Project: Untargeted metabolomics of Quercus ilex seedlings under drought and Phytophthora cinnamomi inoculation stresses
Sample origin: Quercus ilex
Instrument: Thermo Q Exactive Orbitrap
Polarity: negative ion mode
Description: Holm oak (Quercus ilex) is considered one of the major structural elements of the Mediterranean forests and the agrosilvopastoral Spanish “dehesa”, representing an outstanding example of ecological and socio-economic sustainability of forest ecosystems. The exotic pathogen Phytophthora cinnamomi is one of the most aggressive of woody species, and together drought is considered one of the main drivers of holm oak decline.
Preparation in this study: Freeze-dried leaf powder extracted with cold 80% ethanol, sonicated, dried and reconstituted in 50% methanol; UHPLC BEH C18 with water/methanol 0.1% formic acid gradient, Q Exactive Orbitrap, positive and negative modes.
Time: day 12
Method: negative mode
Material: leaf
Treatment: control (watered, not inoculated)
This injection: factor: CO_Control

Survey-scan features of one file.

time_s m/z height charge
31 96.9600 1.2e8 -
31 89.0243 3.1e7 -
31 349.0943 1.4e7 -
31 305.0487 1.1e7 1
31 177.0403 9.6e6 -
31 333.0631 8.5e7 1
31 173.0089 2.4e7 1
31 332.0668 2.3e7 -
31 71.0137 1.1e7 -
31 317.0639 5.0e7 1
32 161.0454 5.2e7 1
32 96.9600 1.4e8 -
32 289.0235 7.8e7 1
32 98.9558 1.0e7 -
32 289.0329 1.8e8 1
32 134.8945 1.0e7 -
33 96.9694 1.9e7 -
33 325.0773 9.6e6 -
33 133.0141 5.4e8 1
33 115.0035 3.7e7 -
33 125.0007 1.9e7 1
33 82.9541 1.5e7 -
33 290.9812 1.5e7 -
34 191.0198 3.5e8 1
34 111.0086 1.2e7 1
34 96.9694 3.9e7 -
35 134.0175 1.7e7 -
38 112.9855 4.7e8 1
38 275.0216 1.6e7 -
39 96.9600 1.4e7 -
39 134.0175 1.3e7 -
40 112.9855 5.3e8 1
40 226.9783 1.6e7 -
41 96.9695 5.9e7 -
42 149.0453 1.3e7 -
48 343.1243 1.5e7 1
49 337.0775 1.4e7 1
49 96.9695 4.9e7 -
52 126.9358 1.7e7 -
52 191.0197 4.5e8 1
52 111.0087 1.4e7 1
54 126.9358 2.3e7 1
54 481.0624 3.6e7 1
55 96.9695 5.4e7 -
55 251.0771 1.0e7 1
55 128.0352 9.6e6 1
56 96.9695 5.5e7 -
56 128.0352 1.1e7 1
61 117.0192 6.6e7 1
64 96.9695 5.5e7 -
64 532.0491 1.1e7 2
66 96.9695 5.0e7 -
71 550.0311 1.8e7 2
73 169.0141 3.1e7 -
77 686.0656 3.6e7 2
80 647.2039 1.3e7 1
85 112.9855 2.7e8 1
85 96.9695 5.8e7 -
88 112.9855 2.8e8 1
92 112.9855 2.6e8 1
93 466.0282 2.2e7 2
96 112.9855 2.8e8 1
97 112.9855 2.6e8 -
98 96.9695 6.2e7 -
102 112.9855 2.7e8 -
107 112.9855 2.8e8 1
109 96.9695 6.1e7 -
111 112.9855 2.8e8 -
115 112.9855 2.6e8 -
115 527.0645 1.7e7 2
116 112.9855 2.8e8 1
116 96.9695 6.3e7 -
118 112.9855 2.9e8 1
120 96.9696 5.6e7 -
127 96.9695 6.2e7 -
130 112.9855 2.8e8 1
130 96.9695 6.2e7 -
131 593.1298 1.2e7 1
132 96.9695 5.9e7 -
135 96.9695 6.2e7 -
139 305.0666 4.8e7 1
139 403.0435 1.1e7 1
140 112.9855 2.7e8 1
142 96.9695 6.6e7 -
144 112.9855 2.6e8 1
147 116.9284 1.6e7 -
148 112.9855 2.7e8 1
148 96.9695 6.6e7 -
151 112.9855 2.8e8 -
152 112.9855 2.8e8 1
154 96.9695 6.9e7 -
157 112.9855 2.6e8 -
159 112.9855 2.6e8 -
161 96.9695 6.8e7 -
167 96.9695 6.4e7 -
171 112.9855 3.0e8 1
171 96.9695 6.2e7 -
173 96.9695 5.5e7 -
175 315.0721 1.1e7 1
176 112.9855 3.0e8 1
